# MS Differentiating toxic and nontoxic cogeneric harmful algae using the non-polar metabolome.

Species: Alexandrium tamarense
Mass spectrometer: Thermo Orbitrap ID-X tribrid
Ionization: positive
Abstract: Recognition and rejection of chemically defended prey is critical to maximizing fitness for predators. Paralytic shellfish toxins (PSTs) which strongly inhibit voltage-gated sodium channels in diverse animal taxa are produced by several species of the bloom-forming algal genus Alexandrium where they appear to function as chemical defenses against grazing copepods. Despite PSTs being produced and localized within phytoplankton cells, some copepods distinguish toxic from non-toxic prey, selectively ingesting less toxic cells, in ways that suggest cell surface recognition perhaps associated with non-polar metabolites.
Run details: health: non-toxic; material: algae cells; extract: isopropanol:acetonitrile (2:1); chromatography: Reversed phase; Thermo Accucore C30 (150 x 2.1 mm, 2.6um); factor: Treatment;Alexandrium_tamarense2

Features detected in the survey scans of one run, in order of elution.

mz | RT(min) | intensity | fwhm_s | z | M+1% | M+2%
854.760 | 7.98 | 8.8e5 | 4 | 1 | 74 | -
974.817 | 7.98 | 8.4e5 | 3 | 1 | 84 | -
1038.885 | 7.98 | 6.0e5 | 6 | 1 | 98 | -
1030.880 | 7.99 | 3.3e6 | 3 | 1 | 50 | 23
1040.864 | 7.99 | 3.0e6 | 3 | - | - | -
949.795 | 7.99 | 1.8e6 | 4 | - | - | -
951.741 | 7.99 | 1.7e6 | 4 | 1 | 63 | 41
976.833 | 7.99 | 1.3e6 | 4 | 1 | 98 | -
1054.880 | 7.99 | 1.3e6 | 3 | 1 | 79 | -
1535.095 | 7.99 | 1.1e6 | 4 | 1 | 79 | 59
1849.521 | 7.99 | 1.0e6 | 4 | 1 | 130 | -
1828.462 | 7.99 | 6.4e5 | 4 | 1 | 142 | -
1098.849 | 7.99 | 5.9e5 | 3 | 1 | 75 | -
1162.901 | 8.00 | 4.2e6 | 8 | 1 | 86 | -
1186.901 | 8.00 | 1.8e6 | 9 | - | - | -
932.770 | 8.00 | 1.8e6 | 5 | 1 | 69 | -
975.741 | 8.00 | 1.0e6 | 3 | 1 | 62 | -
962.817 | 8.00 | 8.1e5 | 4 | 1 | 71 | -
1874.525 | 8.00 | 6.4e5 | 4 | 1 | 103 | -
1383.032 | 8.00 | 6.1e5 | 4 | 1 | 103 | -
1138.901 | 8.01 | 3.0e6 | 9 | - | - | -
806.724 | 8.01 | 1.6e6 | 7 | 1 | 43 | -
478.389 | 8.02 | 3.5e6 | 12 | - | - | -
902.760 | 8.02 | 7.3e5 | 5 | 1 | 66 | -
1167.857 | 8.02 | 6.4e5 | 3 | 1 | 68 | -
1187.904 | 8.02 | 1.5e6 | 10 | - | - | -
901.726 | 8.02 | 1.3e6 | 4 | - | - | -
1193.872 | 8.02 | 6.0e5 | 8 | 1 | 81 | -
966.848 | 8.03 | 4.3e6 | 4 | 1 | 57 | -
1724.474 | 8.03 | 4.1e6 | 6 | 1 | 78 | 29
1139.904 | 8.03 | 3.3e6 | 8 | 1 | 29 | 9
898.786 | 8.03 | 3.2e6 | 7 | 1 | 84 | -
980.864 | 8.03 | 2.9e6 | 2 | 1 | 61 | 18
1728.430 | 8.03 | 1.5e6 | 3 | 1 | 83 | 64
1188.916 | 8.04 | 4.8e6 | 9 | - | - | -
849.694 | 8.04 | 4.5e6 | 4 | 1 | 70 | -
1697.460 | 8.04 | 4.1e6 | 3 | 1 | 136 | 84
972.801 | 8.04 | 3.6e6 | 4 | 1 | 87 | 27
1702.415 | 8.04 | 1.1e6 | 4 | 1 | 112 | 70
934.786 | 8.04 | 9.8e5 | 4 | 1 | 69 | -
1677.403 | 8.04 | 8.5e5 | 3 | - | - | -
976.869 | 8.05 | 3.7e6 | 4 | 1 | 54 | 20
1672.448 | 8.05 | 2.1e6 | 6 | 1 | 80 | -
1749.483 | 8.05 | 1.9e6 | 5 | 1 | 62 | 42
1600.176 | 8.05 | 1.5e6 | 4 | 1 | 131 | 61
1500.124 | 8.05 | 1.2e6 | 6 | 1 | 107 | 64
1114.901 | 8.05 | 7.9e5 | 6 | - | - | -
1588.481 | 8.05 | 6.9e5 | 3 | 1 | 77 | -
1759.512 | 8.05 | 5.9e5 | 3 | 1 | 139 | 84
990.885 | 8.06 | 1.7e6 | 4 | 1 | 87 | 25
899.710 | 8.06 | 1.1e6 | 4 | 1 | 72 | -
1783.512 | 8.06 | 9.7e5 | 3 | 1 | 130 | 103
911.747 | 8.06 | 8.6e5 | 4 | 1 | 51 | -
1270.974 | 8.06 | 7.9e5 | 4 | - | - | -
832.739 | 8.07 | 4.2e6 | 5 | 1 | 64 | 17
1189.920 | 8.07 | 4.0e6 | 9 | - | - | -
964.833 | 8.07 | 3.5e6 | 4 | 1 | 59 | -
858.755 | 8.07 | 2.6e6 | 7 | 1 | 51 | 31
978.848 | 8.07 | 2.4e6 | 4 | 1 | 71 | -
1647.444 | 8.07 | 1.8e6 | 4 | 1 | 119 | -
852.765 | 8.07 | 1.7e6 | 4 | 1 | 65 | 26
961.762 | 8.07 | 1.7e6 | 4 | 1 | 67 | 31
984.838 | 8.07 | 1.4e6 | 4 | 1 | 65 | 26
1809.527 | 8.07 | 1.2e6 | 4 | 1 | 125 | 58
983.818 | 8.07 | 6.9e5 | 3 | - | - | -
908.770 | 8.08 | 4.6e6 | 6 | 1 | 58 | 25
1040.901 | 8.08 | 3.3e6 | 4 | 1 | 89 | 34
1164.916 | 8.08 | 2.3e6 | 11 | - | - | -
1671.444 | 8.08 | 1.6e6 | 6 | - | - | -
1725.463 | 8.08 | 1.3e6 | 3 | 1 | 102 | 47
1626.384 | 8.08 | 1.1e6 | 3 | 1 | 96 | 58
902.814 | 8.08 | 8.5e5 | 14 | - | - | -
808.754 | 8.08 | 8.2e5 | 5 | 1 | 76 | -
1621.429 | 8.09 | 2.5e6 | 4 | 1 | 103 | -
1720.466 | 8.09 | 2.2e6 | 3 | 1 | 154 | -
1733.496 | 8.09 | 2.2e6 | 3 | 1 | 107 | 65
549.488 | 8.09 | 1.2e6 | 5 | 1 | 57 | -
707.634 | 8.09 | 1.2e6 | 4 | 1 | 51 | -
1708.484 | 8.09 | 1.0e6 | 3 | 1 | 92 | -
1683.481 | 8.09 | 7.5e5 | 3 | 1 | 101 | 86
826.750 | 8.09 | 7.2e5 | 6 | - | - | -
1595.413 | 8.09 | 6.6e5 | 3 | 1 | 152 | -
1678.409 | 8.09 | 6.3e5 | 5 | - | - | -
882.755 | 8.10 | 4.4e6 | 8 | 1 | 63 | 19
822.755 | 8.10 | 4.1e6 | 4 | 1 | 79 | 21
1550.353 | 8.10 | 1.6e6 | 3 | 1 | 109 | 68
1576.369 | 8.10 | 1.5e6 | 3 | 1 | 109 | 91
1525.341 | 8.10 | 7.4e5 | 2 | - | - | -
1158.984 | 8.10 | 7.3e5 | 3 | 1 | 50 | -
773.663 | 8.11 | 3.3e6 | 4 | 1 | 51 | 13
1165.920 | 8.11 | 2.1e6 | 8 | - | - | -
1519.382 | 8.11 | 1.6e6 | 3 | 1 | 129 | 80
850.786 | 8.11 | 1.5e6 | 4 | 1 | 62 | -
495.441 | 8.11 | 1.1e6 | 4 | 1 | 42 | -
523.472 | 8.11 | 8.0e5 | 4 | 1 | 51 | -
924.793 | 8.12 | 2.7e6 | 4 | - | - | -
1674.462 | 8.12 | 1.1e6 | 8 | - | - | -
836.771 | 8.12 | 7.3e5 | 3 | - | - | -
1597.428 | 8.13 | 1.7e6 | 3 | 1 | 97 | 57
1482.273 | 8.13 | 1.3e6 | 3 | 1 | 114 | 58
1602.384 | 8.13 | 6.4e5 | 2 | 1 | 97 | -
1477.317 | 8.13 | 3.9e6 | 4 | 1 | 92 | 54
1451.301 | 8.13 | 3.1e6 | 3 | 1 | 92 | 47
1456.257 | 8.13 | 8.3e5 | 4 | 1 | 113 | -
929.779 | 8.13 | 6.6e5 | 3 | - | - | -
928.775 | 8.13 | 6.6e5 | 4 | - | - | -
980.864 | 8.14 | 3.7e6 | 5 | 1 | 64 | 31
854.760 | 8.14 | 2.4e6 | 4 | 1 | 71 | 17
945.774 | 8.14 | 1.3e6 | 3 | - | - | -
1024.833 | 8.14 | 1.1e6 | 4 | 1 | 79 | -
878.781 | 8.14 | 7.7e5 | 4 | - | - | -
1529.348 | 8.15 | 4.6e6 | 3 | 1 | 113 | 61
756.690 | 8.15 | 4.4e6 | 4 | 1 | 63 | 14
1579.364 | 8.15 | 3.9e6 | 4 | 1 | 91 | 55
727.638 | 8.15 | 3.0e6 | 4 | 1 | 49 | -
901.726 | 8.15 | 2.4e6 | 6 | - | - | -
1553.348 | 8.15 | 2.1e6 | 4 | 1 | 101 | -
1623.440 | 8.15 | 1.9e6 | 8 | 1 | 76 | 47
1700.479 | 8.15 | 1.9e6 | 4 | 1 | 90 | -
742.674 | 8.15 | 1.6e6 | 4 | 1 | 41 | -
726.643 | 8.15 | 1.5e6 | 4 | 1 | 24 | 96
1726.495 | 8.15 | 1.3e6 | 4 | - | - | -
1649.455 | 8.15 | 1.3e6 | 9 | 1 | 117 | 88
173.449 | 8.15 | 1.1e6 | 13 | - | - | -
868.739 | 8.15 | 1.0e6 | 4 | - | - | -
1082.911 | 8.15 | 9.4e5 | 4 | 1 | 59 | -
880.775 | 8.15 | 8.2e5 | 2 | - | - | -
1776.510 | 8.15 | 8.1e5 | 4 | - | - | -
1878.557 | 8.15 | 7.8e5 | 3 | - | - | -
1750.494 | 8.15 | 6.5e5 | 4 | - | - | -
741.654 | 8.16 | 1.6e6 | 4 | 1 | 46 | -
1118.911 | 8.16 | 1.4e6 | 4 | - | - | -
1068.895 | 8.16 | 1.3e6 | 4 | 1 | 106 | 58
924.802 | 8.16 | 1.2e6 | 6 | 1 | 69 | -
1090.904 | 8.16 | 1.2e6 | 4 | 1 | 87 | 43
1584.319 | 8.16 | 7.9e5 | 4 | 1 | 142 | 103
876.802 | 8.16 | 6.4e5 | 6 | - | - | -
1508.288 | 8.17 | 2.0e6 | 4 | 1 | 139 | 81
1215.936 | 8.17 | 1.7e6 | 9 | - | - | -
1132.927 | 8.17 | 1.1e6 | 5 | 1 | 85 | 39
1534.304 | 8.17 | 1.0e6 | 4 | 1 | 143 | -
884.770 | 8.17 | 1.0e6 | 6 | 1 | 51 | -
1559.307 | 8.17 | 6.9e5 | 3 | - | - | -
1086.870 | 8.17 | 6.8e5 | 10 | - | - | -
825.694 | 8.18 | 3.9e6 | 6 | 1 | 51 | 16
849.774 | 8.18 | 1.5e6 | 4 | - | - | -
1053.788 | 8.18 | 9.5e5 | 5 | 1 | 104 | -
1003.772 | 8.18 | 7.9e5 | 5 | 1 | 51 | -
982.822 | 8.19 | 2.8e6 | 4 | 1 | 69 | -
894.812 | 8.19 | 1.5e6 | 4 | 1 | 56 | -
707.589 | 8.19 | 1.4e6 | 6 | - | - | -
1119.914 | 8.19 | 1.1e6 | 5 | 1 | 37 | -
707.579 | 8.19 | 6.6e5 | 6 | - | - | -
492.405 | 8.20 | 1.7e6 | 17 | 1 | 31 | -
1202.911 | 8.20 | 1.1e6 | 3 | 1 | 93 | 54
932.807 | 8.20 | 9.7e5 | 4 | 1 | 76 | -
958.822 | 8.21 | 3.4e6 | 3 | 1 | 64 | 22
1190.932 | 8.21 | 3.2e6 | 9 | 1 | 87 | -
479.392 | 8.21 | 1.5e6 | 4 | - | - | -
935.789 | 8.21 | 8.2e5 | 4 | - | - | -
1064.885 | 8.21 | 7.0e5 | 4 | 1 | 92 | -
1088.885 | 8.22 | 2.1e6 | 10 | 1 | 78 | -
1214.932 | 8.22 | 1.9e6 | 8 | - | - | -
1555.360 | 8.22 | 1.4e6 | 6 | 1 | 105 | 57
1794.486 | 8.23 | 1.4e6 | 4 | 1 | 151 | -
1605.380 | 8.23 | 6.5e5 | 3 | 1 | 114 | 55
1100.864 | 8.24 | 5.0e6 | 4 | 1 | 83 | 38
954.791 | 8.24 | 3.2e6 | 4 | 1 | 62 | -
1167.936 | 8.24 | 2.4e6 | 10 | - | - | -
904.776 | 8.24 | 1.3e6 | 5 | 1 | 69 | -
1782.476 | 8.24 | 1.0e6 | 7 | 1 | 175 | 100
1732.458 | 8.24 | 7.9e5 | 7 | 1 | 147 | 66
1090.891 | 8.24 | 6.2e5 | 4 | - | - | -
900.802 | 8.25 | 5.1e6 | 6 | 1 | 55 | -
1018.880 | 8.25 | 4.1e6 | 10 | 1 | 60 | 23
1033.899 | 8.25 | 2.1e6 | 3 | - | - | -
928.833 | 8.25 | 2.0e6 | 6 | - | - | -
929.836 | 8.25 | 2.0e6 | 3 | - | - | -
577.519 | 8.25 | 1.9e6 | 4 | 1 | 32 | -
913.798 | 8.25 | 1.5e6 | 3 | - | - | -
173.448 | 8.25 | 1.5e6 | 4 | - | - | -
1649.459 | 8.25 | 1.2e6 | 3 | 1 | 121 | -
573.488 | 8.25 | 1.1e6 | 5 | - | - | -
975.812 | 8.25 | 1.1e6 | 4 | - | - | -
914.818 | 8.25 | 9.5e5 | 7 | 1 | 71 | -
1707.450 | 8.25 | 9.1e5 | 7 | 1 | 78 | -
910.786 | 8.25 | 8.2e5 | 7 | - | - | -
574.491 | 8.25 | 7.7e5 | 2 | - | - | -
599.504 | 8.25 | 6.6e5 | 4 | - | - | -
887.782 | 8.25 | 6.3e5 | 4 | - | - | -
1675.475 | 8.26 | 4.7e6 | 4 | 1 | 136 | 100
951.820 | 8.26 | 3.7e6 | 6 | 1 | 42 | -
1805.540 | 8.26 | 3.0e6 | 4 | 1 | 35 | -
1853.553 | 8.26 | 2.4e6 | 4 | 1 | 124 | 70
995.874 | 8.26 | 2.2e6 | 6 | - | - | -
808.739 | 8.26 | 1.9e6 | 6 | - | - | -
551.503 | 8.26 | 1.2e6 | 4 | - | - | -
1761.527 | 8.26 | 1.1e6 | 3 | 1 | 98 | 53
1699.475 | 8.26 | 1.0e6 | 4 | 1 | 135 | -
963.812 | 8.26 | 9.9e5 | 4 | 1 | 75 | -
965.836 | 8.26 | 9.5e5 | 5 | - | - | -
1711.512 | 8.26 | 7.6e5 | 4 | 1 | 144 | -
976.833 | 8.26 | 7.2e5 | 4 | - | - | -
943.715 | 8.27 | 6.9e5 | 8 | - | - | -
1686.499 | 8.27 | 6.8e5 | 3 | - | - | -
851.710 | 8.28 | 3.7e6 | 9 | 1 | 67 | -
876.783 | 8.28 | 2.0e6 | 6 | - | - | -
1756.462 | 8.28 | 1.8e6 | 6 | 1 | 91 | 59
926.853 | 8.28 | 1.5e6 | 6 | 1 | 75 | -
903.821 | 8.28 | 1.2e6 | 6 | - | - | -
1736.517 | 8.28 | 1.1e6 | 4 | 1 | 110 | -
1706.446 | 8.28 | 6.3e5 | 7 | - | - | -
978.849 | 8.29 | 2.2e6 | 6 | 1 | 71 | -
919.843 | 8.29 | 1.1e6 | 7 | - | - | -
940.870 | 8.29 | 1.0e6 | 3 | - | - | -
850.768 | 8.29 | 9.6e5 | 7 | - | - | -
1034.902 | 8.29 | 9.3e5 | 8 | - | - | -
964.833 | 8.29 | 8.0e5 | 6 | - | - | -
1832.493 | 8.29 | 7.0e5 | 8 | 1 | 143 | -
950.818 | 8.30 | 3.9e6 | 4 | - | - | -
1166.932 | 8.30 | 2.7e6 | 11 | - | - | -
173.449 | 8.30 | 1.7e6 | 5 | - | - | -
809.743 | 8.30 | 1.4e6 | 4 | - | - | -
952.833 | 8.30 | 1.3e6 | 3 | 1 | 69 | -
782.724 | 8.30 | 1.1e6 | 5 | 1 | 59 | -
1168.939 | 8.30 | 9.2e5 | 5 | - | - | -
1788.545 | 8.30 | 7.4e5 | 2 | - | - | -
552.507 | 8.30 | 7.3e5 | 3 | - | - | -
1735.516 | 8.30 | 6.2e5 | 3 | - | - | -
1152.895 | 8.31 | 3.8e6 | 6 | 1 | 85 | 52
1218.955 | 8.31 | 1.8e6 | 6 | 1 | 37 | -
1051.852 | 8.31 | 1.2e6 | 4 | 1 | 60 | -
902.817 | 8.31 | 1.2e6 | 5 | - | - | -
1806.478 | 8.31 | 1.1e6 | 5 | 1 | 140 | -
1780.461 | 8.31 | 6.4e5 | 4 | - | - | -
888.802 | 8.31 | 6.0e5 | 7 | - | - | -
1008.838 | 8.32 | 1.5e6 | 4 | 1 | 65 | -
940.833 | 8.32 | 1.0e6 | 4 | - | - | -
1730.446 | 8.32 | 8.2e5 | 5 | 1 | 122 | -
938.817 | 8.32 | 7.7e5 | 6 | - | - | -
978.885 | 8.33 | 1.9e6 | 4 | 1 | 62 | -
792.781 | 8.33 | 1.3e6 | 5 | 1 | 73 | 17
1050.848 | 8.33 | 1.1e6 | 6 | - | - | -
1116.916 | 8.33 | 6.8e5 | 3 | - | - | -
992.901 | 8.34 | 1.1e6 | 4 | 1 | 80 | 28
879.885 | 8.34 | 9.9e5 | 4 | 1 | 73 | -
893.902 | 8.34 | 7.6e5 | 4 | 1 | 37 | -
1216.948 | 8.35 | 4.4e6 | 10 | 1 | 94 | -
1869.505 | 8.35 | 1.7e6 | 3 | 1 | 121 | -
1868.504 | 8.35 | 8.1e5 | 4 | - | - | -
1898.515 | 8.35 | 6.0e5 | 2 | 1 | 43 | 53
1192.948 | 8.35 | 3.9e6 | 7 | 1 | 90 | 42
1032.896 | 8.35 | 2.5e6 | 10 | - | - | -
1090.901 | 8.35 | 2.4e6 | 13 | - | - | -
834.755 | 8.35 | 1.8e6 | 5 | 1 | 55 | -
1114.901 | 8.35 | 1.8e6 | 12 | 1 | 73 | -
479.392 | 8.35 | 1.7e6 | 8 | - | - | -
1044.895 | 8.35 | 1.2e6 | 4 | 1 | 77 | 37
1221.903 | 8.35 | 8.6e5 | 4 | 1 | 63 | 31
828.744 | 8.35 | 8.3e5 | 4 | 1 | 65 | 28
913.762 | 8.35 | 7.9e5 | 4 | 1 | 65 | 29
1058.911 | 8.35 | 7.8e5 | 4 | 1 | 82 | 44
977.826 | 8.35 | 7.3e5 | 3 | - | - | -
953.757 | 8.36 | 3.0e6 | 4 | 1 | 73 | 26
1242.964 | 8.36 | 2.5e6 | 8 | 1 | 83 | 37
492.405 | 8.36 | 2.5e6 | 8 | - | - | -
1142.932 | 8.36 | 1.7e6 | 8 | - | - | -
979.773 | 8.36 | 1.1e6 | 4 | 1 | 64 | 30
1068.895 | 8.36 | 8.6e5 | 4 | 1 | 104 | 38
886.786 | 8.36 | 8.1e5 | 6 | 1 | 62 | -
1083.915 | 8.36 | 7.1e5 | 3 | - | - | -
1003.773 | 8.37 | 1.2e6 | 4 | 1 | 89 | 29
1095.856 | 8.37 | 6.8e5 | 7 | 1 | 71 | -
1082.911 | 8.37 | 6.0e5 | 4 | - | - | -
1091.904 | 8.39 | 1.9e6 | 14 | - | - | -
1197.903 | 8.39 | 7.2e5 | 7 | 1 | 89 | -
413.266 | 8.39 | 6.7e5 | 6 | - | - | -
1026.849 | 8.40 | 7.3e5 | 6 | 1 | 70 | 24
994.880 | 8.41 | 3.7e6 | 3 | 1 | 62 | 24
929.757 | 8.41 | 3.1e6 | 3 | 1 | 67 | 26
1008.895 | 8.41 | 2.3e6 | 3 | 1 | 77 | 27
1126.880 | 8.41 | 1.6e6 | 4 | 1 | 99 | 35
903.741 | 8.41 | 1.5e6 | 4 | 1 | 67 | 24
950.818 | 8.41 | 9.1e5 | 3 | - | - | -
952.833 | 8.41 | 8.9e5 | 4 | 1 | 86 | -
1005.788 | 8.41 | 7.8e5 | 3 | 1 | 75 | 32
942.848 | 8.42 | 4.5e6 | 4 | 1 | 62 | -
877.726 | 8.42 | 3.2e6 | 4 | 1 | 63 | -
956.864 | 8.42 | 3.2e6 | 4 | 1 | 61 | -
860.770 | 8.42 | 2.0e6 | 11 | 1 | 60 | -
968.864 | 8.42 | 1.9e6 | 4 | 1 | 69 | 24
982.880 | 8.42 | 1.4e6 | 4 | 1 | 71 | 23
952.869 | 8.42 | 7.0e5 | 11 | 1 | 69 | -
1070.911 | 8.42 | 6.4e5 | 4 | 1 | 80 | 33
884.798 | 8.43 | 7.6e5 | 4 | 1 | 25 | -
880.796 | 8.44 | 2.2e6 | 4 | 1 | 70 | -
1678.495 | 8.45 | 2.2e6 | 3 | - | - | -
1703.507 | 8.45 | 1.2e6 | 4 | 1 | 114 | -
1677.491 | 8.45 | 1.2e6 | 4 | - | - | -
936.802 | 8.45 | 7.5e5 | 8 | - | - | -
1729.521 | 8.45 | 7.3e5 | 6 | 1 | 141 | -
851.780 | 8.46 | 5.1e6 | 9 | 1 | 26 | -
880.833 | 8.46 | 2.2e6 | 2 | - | - | -
877.805 | 8.46 | 1.9e6 | 5 | - | - | -
828.744 | 8.46 | 8.5e5 | 4 | - | - | -
820.813 | 8.46 | 7.7e5 | 4 | 1 | 43 | -
852.782 | 8.46 | 7.2e5 | 4 | - | - | -
843.684 | 8.46 | 6.4e5 | 4 | 1 | 41 | -
1660.483 | 8.46 | 6.2e5 | 4 | 1 | 41 | -
854.759 | 8.47 | 4.7e6 | 4 | 1 | 74 | 17
1658.446 | 8.47 | 2.7e6 | 6 | 1 | 110 | 77
910.786 | 8.47 | 1.6e6 | 5 | 1 | 61 | 28
1219.967 | 8.47 | 1.3e6 | 12 | - | - | -
904.833 | 8.47 | 1.2e6 | 4 | 1 | 75 | -
895.697 | 8.47 | 7.1e5 | 6 | - | - | -
1632.431 | 8.47 | 4.2e6 | 5 | 1 | 121 | 65
878.817 | 8.47 | 2.7e6 | 4 | 1 | 72 | -
864.802 | 8.47 | 1.3e6 | 6 | 1 | 86 | -
1213.032 | 8.47 | 8.4e5 | 4 | 1 | 96 | -
750.734 | 8.47 | 7.3e5 | 7 | - | - | -
864.785 | 8.47 | 7.3e5 | 4 | - | - | -
751.737 | 8.47 | 6.5e5 | 3 | - | - | -
1024.833 | 8.48 | 3.6e6 | 4 | 1 | 90 | 23
523.472 | 8.48 | 2.3e6 | 4 | 1 | 36 | -
549.488 | 8.48 | 1.9e6 | 4 | 1 | 45 | -
577.519 | 8.48 | 1.3e6 | 6 | 1 | 38 | -
804.744 | 8.48 | 1.2e6 | 6 | 1 | 58 | 20
863.781 | 8.48 | 8.2e5 | 4 | - | - | -
1942.523 | 8.48 | 6.1e5 | 5 | - | - | -
1575.444 | 8.49 | 1.5e6 | 3 | 1 | 82 | 65
1943.523 | 8.49 | 1.3e6 | 4 | 1 | 143 | -
1606.415 | 8.50 | 1.6e6 | 4 | 1 | 123 | 72
1280.958 | 8.50 | 6.9e5 | 5 | 1 | 103 | 57
858.791 | 8.51 | 3.1e6 | 4 | 1 | 50 | 20
1140.917 | 8.51 | 2.6e6 | 16 | 1 | 76 | -
801.695 | 8.51 | 2.6e6 | 4 | 1 | 48 | 18
1218.964 | 8.51 | 1.8e6 | 10 | - | - | -
1713.528 | 8.51 | 6.8e5 | 5 | 1 | 123 | 90
970.878 | 8.51 | 6.0e5 | 5 | - | - | -
916.797 | 8.52 | 1.9e6 | 6 | 1 | 59 | -
1684.462 | 8.52 | 1.8e6 | 4 | 1 | 109 | 78
930.849 | 8.52 | 1.4e6 | 4 | - | - | -
978.885 | 8.52 | 1.3e6 | 4 | 1 | 57 | -
173.448 | 8.52 | 1.2e6 | 6 | - | - | -
906.791 | 8.52 | 8.2e5 | 4 | 1 | 65 | -
1145.946 | 8.52 | 6.7e5 | 4 | - | - | -
971.883 | 8.52 | 6.4e5 | 4 | - | - | -
992.901 | 8.52 | 6.0e5 | 4 | 1 | 74 | -
1036.869 | 8.53 | 2.3e6 | 4 | 1 | 59 | 32
1705.522 | 8.54 | 4.1e6 | 4 | 1 | 119 | 80
902.817 | 8.54 | 4.0e6 | 4 | 1 | 72 | 11
1731.537 | 8.54 | 2.6e6 | 3 | 1 | 148 | 105
1094.923 | 8.54 | 1.7e6 | 7 | - | - | -
886.786 | 8.54 | 1.4e6 | 5 | 1 | 39 | -
1710.478 | 8.54 | 1.2e6 | 5 | 1 | 118 | 97
575.503 | 8.54 | 9.0e5 | 6 | - | - | -
1163.998 | 8.54 | 6.6e5 | 7 | - | - | -
1116.917 | 8.55 | 4.0e6 | 15 | 1 | 80 | 16
931.852 | 8.55 | 1.1e6 | 4 | - | - | -
1736.493 | 8.55 | 9.4e5 | 4 | 1 | 120 | 70
1268.979 | 8.55 | 8.9e5 | 9 | 1 | 98 | 52
968.864 | 8.56 | 1.4e6 | 6 | 1 | 72 | -
982.880 | 8.56 | 1.1e6 | 4 | 1 | 54 | -
1244.979 | 8.56 | 8.8e5 | 6 | 1 | 105 | -
173.449 | 8.56 | 7.8e5 | 3 | - | - | -
869.700 | 8.56 | 6.0e5 | 5 | - | - | -
1076.864 | 8.57 | 7.4e5 | 4 | - | - | -
1162.995 | 8.57 | 6.8e5 | 6 | - | - | -
1092.917 | 8.58 | 4.4e6 | 8 | 1 | 76 | -
903.741 | 8.58 | 9.4e5 | 4 | 1 | 79 | -
960.838 | 8.58 | 9.0e5 | 4 | 1 | 79 | 32
1227.026 | 8.58 | 6.2e5 | 7 | - | - | -
1097.872 | 8.58 | 1.1e6 | 6 | 1 | 78 | -
1171.966 | 8.59 | 9.1e5 | 4 | - | - | -
728.659 | 8.59 | 8.8e5 | 4 | 1 | 41 | -
879.800 | 8.59 | 7.3e5 | 8 | 1 | 25 | -
1147.888 | 8.60 | 1.6e6 | 7 | 1 | 85 | -
1121.872 | 8.60 | 1.1e6 | 7 | 1 | 64 | -
1159.866 | 8.60 | 1.1e6 | 4 | 1 | 74 | 32
1213.010 | 8.60 | 7.4e5 | 8 | 1 | 98 | 34
413.266 | 8.60 | 7.0e5 | 5 | 1 | 30 | -
1133.851 | 8.61 | 7.7e5 | 4 | 1 | 102 | 55
1198.974 | 8.61 | 6.7e5 | 4 | 1 | 105 | 40
830.760 | 8.62 | 3.9e6 | 4 | 1 | 44 | 14
976.833 | 8.63 | 4.0e6 | 4 | 1 | 65 | -
905.757 | 8.63 | 1.1e6 | 3 | 1 | 52 | 14
984.895 | 8.63 | 1.1e6 | 6 | 1 | 70 | 24
980.901 | 8.64 | 3.5e6 | 5 | 1 | 69 | 25
862.786 | 8.64 | 1.8e6 | 7 | 1 | 75 | -
970.880 | 8.64 | 1.6e6 | 5 | 1 | 79 | 22
913.832 | 8.64 | 9.6e5 | 5 | - | - | -
994.916 | 8.65 | 2.3e6 | 4 | 1 | 54 | 29
1078.895 | 8.65 | 2.0e6 | 6 | 1 | 90 | 47
915.778 | 8.65 | 1.6e6 | 5 | 1 | 61 | 22
1733.545 | 8.65 | 1.3e6 | 5 | - | - | -
1001.836 | 8.65 | 7.4e5 | 5 | - | - | -
954.885 | 8.66 | 4.0e6 | 5 | 1 | 67 | 21
978.849 | 8.66 | 8.7e5 | 4 | - | - | -
1767.574 | 8.66 | 8.6e5 | 3 | 1 | 119 | 75
938.854 | 8.66 | 6.4e5 | 4 | 1 | 72 | -
